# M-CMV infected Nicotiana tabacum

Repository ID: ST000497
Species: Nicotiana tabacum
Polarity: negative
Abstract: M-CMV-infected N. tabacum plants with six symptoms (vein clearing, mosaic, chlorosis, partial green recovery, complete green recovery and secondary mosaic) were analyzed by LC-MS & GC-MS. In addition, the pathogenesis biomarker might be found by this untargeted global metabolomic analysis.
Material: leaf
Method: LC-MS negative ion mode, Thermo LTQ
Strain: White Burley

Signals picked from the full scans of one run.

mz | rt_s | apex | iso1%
441.4 | 302 | 7.0e2 | -
542.4 | 302 | 6.9e2 | -
649.0 | 302 | 6.9e2 | -
457.5 | 302 | 6.4e2 | -
508.5 | 302 | 6.4e2 | -
835.0 | 302 | 6.0e2 | -
446.5 | 302 | 5.9e2 | -
539.2 | 302 | 5.7e2 | -
650.1 | 302 | 5.2e2 | -
442.6 | 302 | 5.0e2 | -
707.5 | 303 | 1.6e3 | -
399.3 | 303 | 1.6e3 | -
380.6 | 303 | 1.5e3 | -
650.7 | 303 | 8.3e2 | -
421.2 | 303 | 7.7e2 | -
240.2 | 303 | 7.4e2 | -
604.6 | 303 | 7.1e2 | -
482.6 | 303 | 7.0e2 | -
486.4 | 303 | 5.7e2 | -
639.5 | 303 | 5.7e2 | -
779.6 | 303 | 5.6e2 | -
573.4 | 303 | 4.8e2 | -
223.1 | 303 | 3.5e3 | 26
298.4 | 303 | 2.8e3 | -
285.2 | 303 | 2.6e3 | -
254.6 | 303 | 2.4e3 | -
429.3 | 303 | 1.9e3 | -
287.3 | 303 | 1.4e3 | -
462.5 | 303 | 8.5e2 | -
817.8 | 303 | 7.7e2 | -
652.6 | 303 | 7.5e2 | 61
498.7 | 303 | 6.8e2 | -
700.8 | 303 | 6.7e2 | -
547.4 | 303 | 6.6e2 | -
519.4 | 303 | 6.3e2 | -
885.2 | 303 | 5.1e2 | -
320.6 | 303 | 4.9e2 | -
400.9 | 304 | 3.2e3 | -
280.4 | 304 | 2.4e3 | -
430.2 | 304 | 2.1e3 | -
